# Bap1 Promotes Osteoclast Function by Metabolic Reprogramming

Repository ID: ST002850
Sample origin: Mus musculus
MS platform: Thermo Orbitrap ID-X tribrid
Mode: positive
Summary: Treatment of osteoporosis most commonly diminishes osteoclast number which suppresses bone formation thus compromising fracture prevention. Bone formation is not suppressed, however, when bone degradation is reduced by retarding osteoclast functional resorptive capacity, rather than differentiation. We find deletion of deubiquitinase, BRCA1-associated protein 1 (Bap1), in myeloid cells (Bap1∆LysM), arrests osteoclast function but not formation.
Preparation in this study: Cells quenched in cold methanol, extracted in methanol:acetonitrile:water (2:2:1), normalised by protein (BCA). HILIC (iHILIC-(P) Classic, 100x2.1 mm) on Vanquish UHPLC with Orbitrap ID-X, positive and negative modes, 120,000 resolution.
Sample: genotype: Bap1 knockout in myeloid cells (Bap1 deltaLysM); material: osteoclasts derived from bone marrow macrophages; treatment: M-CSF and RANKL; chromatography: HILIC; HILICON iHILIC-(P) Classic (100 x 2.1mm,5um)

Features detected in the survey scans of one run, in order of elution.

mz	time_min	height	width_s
544.968	10.48	5.0e3	10
696.987	10.48	4.8e3	15
405.025	10.48	4.6e3	8
128.107	10.48	4.3e3	52
150.077	10.48	4.1e3	92
125.038	10.48	3.8e3	61
87.067	10.48	3.5e3	10
323.077	10.48	3.4e3	10
277.199	10.48	3.0e3	10
227.128	10.48	2.8e3	38
124.051	10.48	2.6e3	19
332.186	10.48	2.6e3	15
405.260	10.48	2.3e3	27
88.112	10.51	3.7e4	29
85.076	10.51	1.5e4	40
102.091	10.51	4.8e3	44
117.076	10.51	3.0e3	23
158.081	10.54	5.1e3	19
169.076	10.54	3.8e3	38
162.103	10.54	2.6e3	19
572.851	10.54	2.6e3	23
173.128	10.58	5.2e3	13
116.037	10.58	3.7e3	10
324.909	10.58	3.6e3	12
171.121	10.58	3.3e3	25
115.075	10.58	3.1e3	25
175.071	10.58	2.5e3	31
250.941	10.61	6.5e3	65
442.870	10.61	4.0e3	69
126.103	10.61	3.2e3	19
280.945	10.61	3.0e3	19
159.066	10.61	2.7e3	27
176.122	10.64	5.5e4	6
87.092	10.64	6.9e3	90
153.091	10.64	4.5e3	38
129.066	10.67	7.4e3	98
234.206	10.67	5.3e3	50
179.107	10.67	5.2e3	69
441.271	10.67	4.1e3	48
161.096	10.67	3.2e3	44
193.122	10.67	2.7e3	29
116.071	10.70	6.3e4	31
173.479	10.70	1.4e4	21
133.063	10.70	6.7e3	23
76.076	10.70	4.9e3	86
549.029	10.70	4.4e3	11
550.993	10.70	4.2e3	10
187.108	10.70	4.1e3	75
498.822	10.70	2.6e3	12
119.086	10.70	2.5e3	15
127.098	10.70	2.3e3	19
130.098	10.74	5.1e4	13
176.116	10.74	3.9e4	13
197.101	10.74	3.1e4	13
219.083	10.74	1.3e4	11
373.065	10.74	1.2e4	13
395.047	10.74	9.7e3	13
571.011	10.74	5.6e3	13
116.082	10.74	5.4e3	46
224.950	10.74	4.8e3	65
172.097	10.74	4.6e3	85
141.091	10.74	4.5e3	13
139.098	10.74	4.1e3	75
255.159	10.74	3.9e3	12
433.032	10.74	3.9e3	10
195.138	10.74	3.7e3	71
135.092	10.74	2.7e3	29
125.096	10.74	2.6e3	34
158.092	10.77	7.7e4	11
116.071	10.77	5.6e4	13
337.899	10.77	4.7e4	11
175.116	10.77	2.5e4	15
175.123	10.77	2.4e4	13
175.124	10.77	2.0e4	11
70.065	10.77	1.1e4	19
114.103	10.77	9.2e3	17
164.007	10.77	8.1e3	69
131.082	10.77	7.0e3	63
106.053	10.77	6.7e3	52
342.854	10.77	5.7e3	10
157.108	10.77	5.6e3	13
202.968	10.77	5.5e3	75
270.148	10.77	5.4e3	40
417.029	10.77	4.6e3	11
186.124	10.77	4.4e3	35
179.090	10.77	4.3e3	10
513.863	10.77	3.9e3	10
147.055	10.77	3.7e3	60
171.076	10.77	3.0e3	23
199.152	10.77	2.7e3	13
136.051	10.77	2.5e3	10
405.199	10.77	2.3e3	19
252.163	10.80	1.0e4	12
175.126	10.80	9.7e3	13
136.112	10.80	5.6e3	65
186.113	10.80	5.6e3	15
724.993	10.80	4.7e3	11
596.851	10.80	3.1e3	11
137.065	10.80	2.8e3	21
550.869	10.80	2.8e3	44
588.837	10.80	2.6e3	13
171.102	10.80	2.3e3	15
165.051	10.83	1.1e4	67
189.135	10.83	1.1e4	13
254.949	10.83	8.8e3	69
80.049	10.83	5.7e3	86
253.965	10.83	4.3e3	77
255.945	10.83	3.7e3	71
142.035	10.83	3.5e3	31
297.242	10.83	2.3e3	27
98.073	10.86	6.2e3	15
89.071	10.86	4.7e3	98
162.076	10.86	4.2e3	71
125.090	10.86	4.0e3	58
454.829	10.86	3.3e3	17
169.133	10.86	3.0e3	29
92.038	10.86	2.7e3	27
182.118	10.86	2.7e3	10
148.097	10.86	2.3e3	12
162.009	10.90	1.8e4	65
252.939	10.90	6.2e3	65
122.099	10.90	5.2e3	15
750.790	10.90	4.5e3	44
71.060	10.90	4.3e3	33
574.839	10.90	3.3e3	58
210.149	10.90	2.5e3	19
157.097	10.96	3.6e3	52
85.040	10.96	3.5e3	50
175.098	10.96	3.4e3	23
101.035	10.96	3.3e3	13
130.109	10.99	1.1e5	13
132.077	10.99	5.9e4	8
658.827	10.99	5.3e3	27
393.907	10.99	4.1e3	63
280.945	10.99	4.0e3	19
275.988	10.99	3.8e3	13
115.050	10.99	3.4e3	81
214.927	10.99	3.2e3	52
124.041	10.99	3.1e3	29
402.886	10.99	2.9e3	19
277.199	10.99	2.8e3	31
198.953	11.02	8.5e4	19
88.112	11.02	4.1e4	13
416.873	11.02	2.4e4	65
572.863	11.02	2.1e4	62
594.845	11.02	1.3e4	62
596.809	11.02	1.0e4	60
111.080	11.02	8.0e3	13
748.827	11.02	7.0e3	58
770.809	11.02	5.8e3	33
149.071	11.02	5.8e3	101
460.880	11.02	5.2e3	56
410.041	11.02	4.7e3	63
140.071	11.02	4.6e3	56
154.086	11.02	4.2e3	92
171.121	11.02	4.1e3	48
393.920	11.02	3.7e3	54
150.066	11.02	3.5e3	33
259.975	11.02	3.1e3	67
117.076	11.02	2.6e3	23
208.133	11.02	2.3e3	15
618.834	11.02	2.3e3	17
99.057	11.02	2.3e3	15
102.128	11.06	6.5e4	54
152.107	11.06	9.5e3	86
104.082	11.06	7.2e3	13
412.873	11.06	5.7e3	75
163.133	11.06	5.6e3	48
173.128	11.06	5.5e3	59
133.076	11.06	5.0e3	86
153.102	11.06	4.4e3	85
772.772	11.06	4.4e3	63
283.175	11.06	3.8e3	83
572.851	11.06	3.2e3	37
237.911	11.09	5.4e3	77
255.159	11.09	3.7e3	10
150.103	11.09	3.3e3	17
219.994	11.09	3.0e3	21
89.060	11.09	2.9e3	13
224.165	11.09	2.5e3	15
146.980	11.12	1.5e5	33
417.866	11.12	1.3e4	12
214.091	11.12	9.1e3	88
133.063	11.12	5.9e3	19
434.892	11.12	5.7e3	8
100.024	11.12	5.4e3	86
432.238	11.12	5.1e3	44
291.272	11.12	4.9e3	35
153.077	11.12	4.8e3	21
155.118	11.12	4.6e3	88
480.863	11.12	4.3e3	15
199.152	11.12	3.9e3	39
141.091	11.12	3.5e3	12
113.035	11.12	3.4e3	46
161.107	11.12	3.4e3	40
552.857	11.12	3.0e3	29
132.077	11.15	9.3e4	10
124.087	11.15	5.2e4	40
136.076	11.15	1.0e4	105
258.920	11.15	8.9e3	65
396.887	11.15	8.6e3	56
97.991	11.15	5.6e3	96
168.077	11.15	5.2e3	92
376.893	11.15	5.1e3	60
300.202	11.15	4.6e3	39
134.081	11.15	4.0e3	40
167.093	11.15	3.7e3	33
87.044	11.15	3.3e3	50
311.185	11.15	2.6e3	17
102.128	11.18	7.4e4	12
88.112	11.18	4.7e4	17
148.087	11.18	7.7e3	75
194.104	11.18	6.9e3	58
434.855	11.18	6.5e3	39
130.050	11.18	6.4e3	12
169.097	11.18	6.0e3	52
280.902	11.18	6.0e3	58
420.857	11.18	6.0e3	60
299.004	11.18	5.5e3	35
172.116	11.18	5.2e3	83
168.102	11.18	4.1e3	77
618.790	11.18	4.1e3	46
183.113	11.18	4.0e3	52
125.096	11.18	3.9e3	42
101.060	11.18	3.7e3	60
155.107	11.18	3.5e3	29
124.040	11.18	3.2e3	73
588.838	11.18	3.1e3	15
126.103	11.18	2.8e3	19
182.092	11.18	2.8e3	39
86.060	11.22	1.1e4	66
236.909	11.22	8.8e3	52
103.956	11.22	8.0e3	88
418.869	11.22	6.4e3	52
398.875	11.22	6.0e3	39
108.081	11.22	5.2e3	90
113.060	11.22	3.4e3	46
122.060	11.22	2.9e3	21
354.908	11.22	2.8e3	17
258.110	11.25	1.2e4	44
139.050	11.25	8.0e3	54
173.082	11.25	4.5e3	62
181.108	11.25	4.0e3	35
193.134	11.25	3.2e3	71
132.121	11.25	2.6e3	15
124.051	11.25	2.5e3	15
454.829	11.25	2.5e3	13
151.061	11.28	7.4e3	88
400.244	11.28	7.1e3	65
137.096	11.28	6.5e3	69
139.018	11.28	4.1e3	92
105.954	11.28	4.1e3	48
144.985	11.28	3.9e3	21
271.227	11.28	3.4e3	29
96.081	11.28	2.5e3	23
396.899	11.31	4.7e4	73
83.061	11.31	3.5e4	17
298.912	11.31	1.5e4	63
478.848	11.31	7.1e3	39
164.067	11.31	6.9e3	88
482.862	11.31	6.5e3	54
143.082	11.31	6.2e3	90
109.101	11.31	5.3e3	90
116.082	11.31	5.1e3	31
182.154	11.31	5.0e3	44
153.066	11.31	5.0e3	37
199.987	11.31	4.4e3	58
220.133	11.31	3.2e3	50
121.089	11.31	2.9e3	27
182.118	11.31	2.5e3	13
198.953	11.34	8.3e4	21
604.384	11.34	3.1e4	8
276.930	11.34	1.5e4	69
144.066	11.34	9.0e3	109
84.056	11.34	6.9e3	61
324.909	11.34	5.3e3	17
108.068	11.34	4.2e3	58
168.066	11.34	4.0e3	44
143.118	11.34	3.9e3	12
138.103	11.34	3.9e3	29
179.093	11.34	3.5e3	63
204.138	11.34	3.1e3	27
618.803	11.34	2.9e3	23
99.068	11.34	2.7e3	21
155.093	11.34	2.5e3	37
198.185	11.34	2.4e3	13
235.966	11.38	1.5e4	67
202.109	11.38	8.5e3	52
180.138	11.38	6.9e3	92
169.086	11.38	5.4e3	86
382.903	11.38	4.9e3	69
302.927	11.38	4.3e3	75
211.133	11.38	4.2e3	67
161.082	11.38	3.7e3	86
302.884	11.38	3.5e3	42
213.148	11.38	2.9e3	23
161.071	11.38	2.7e3	19
136.062	11.41	6.9e4	46
123.080	11.41	3.7e4	28
74.071	11.41	1.1e4	29
165.113	11.41	8.0e3	44
111.080	11.41	6.8e3	19
141.051	11.41	5.8e3	86
117.077	11.41	4.8e3	23
155.082	11.41	4.4e3	88
99.044	11.41	4.2e3	48
161.096	11.41	4.1e3	29
200.128	11.41	4.0e3	44
146.118	11.41	3.9e3	52
229.199	11.41	3.7e3	8
193.108	11.41	3.2e3	27
102.066	11.41	3.1e3	23
102.128	11.44	6.5e4	25
171.113	11.44	6.0e4	54
259.966	11.44	1.7e4	79
239.139	11.44	1.2e4	46
202.925	11.44	8.1e3	67
514.858	11.44	7.6e3	10
415.211	11.44	5.9e3	27
100.051	11.44	5.5e3	52
165.102	11.44	4.3e3	92
127.061	11.44	4.0e3	85
139.123	11.44	3.9e3	17
119.086	11.44	3.8e3	14
183.102	11.44	3.7e3	88
228.159	11.44	3.7e3	21
163.087	11.44	3.5e3	56
184.073	11.44	3.5e3	19
500.830	11.44	3.3e3	35
72.044	11.44	2.8e3	10
141.113	11.47	2.0e4	8
75.055	11.47	1.6e4	44
192.088	11.47	8.0e3	33
129.077	11.47	7.7e3	83
658.784	11.47	6.0e3	25
181.122	11.47	5.4e3	40
518.841	11.47	5.0e3	14
236.950	11.47	4.3e3	56
135.055	11.47	4.3e3	73
134.118	11.47	3.9e3	46
146.027	11.47	3.7e3	90
186.124	11.47	3.5e3	15
209.154	11.47	3.4e3	40
277.199	11.47	3.4e3	19
190.097	11.47	3.3e3	14
149.023	11.47	2.9e3	13
128.954	11.51	8.2e4	10
176.093	11.51	5.8e4	111
191.104	11.51	9.8e3	102
320.894	11.51	7.9e3	52
141.102	11.51	4.9e3	46
164.082	11.51	4.1e3	21
237.148	11.51	4.0e3	58
135.092	11.51	3.6e3	33
87.067	11.51	3.2e3	44
109.065	11.51	3.2e3	14
204.123	11.51	3.2e3	35
215.147	11.51	2.4e3	17
114.066	11.54	7.5e4	21
418.881	11.54	4.1e4	52
268.104	11.54	1.1e4	44
277.977	11.54	1.1e4	69
616.827	11.54	8.3e3	21
241.155	11.54	6.1e3	23
194.118	11.54	5.5e3	37
456.837	11.54	5.2e3	17
167.082	11.54	4.9e3	101
94.065	11.54	4.6e3	62
102.091	11.54	4.5e3	48
184.133	11.54	3.8e3	88
145.979	11.54	3.0e3	12
254.175	11.54	2.8e3	13
165.066	11.54	2.6e3	15
121.040	11.54	2.4e3	15
440.863	11.57	3.0e4	15
104.107	11.57	2.9e4	19
462.845	11.57	2.2e4	12
90.055	11.57	2.0e4	88
126.022	11.57	2.0e4	8
74.060	11.57	1.7e4	105
202.924	11.57	9.7e3	8
280.873	11.57	8.8e3	12
258.891	11.57	7.9e3	54
147.076	11.57	7.6e3	33
540.822	11.57	7.1e3	12
638.809	11.57	6.2e3	15
660.791	11.57	4.6e3	12
269.211	11.57	4.4e3	54
141.091	11.57	4.4e3	23
278.211	11.57	4.1e3	42
405.200	11.57	4.1e3	29
257.150	11.57	3.9e3	67
162.103	11.57	3.7e3	50
100.077	11.57	2.7e3	15
198.953	11.60	8.2e4	8
484.827	11.60	9.7e3	12
194.085	11.60	9.4e3	94
206.154	11.60	7.7e3	37
162.113	11.60	7.3e3	23
546.828	11.60	5.5e3	10
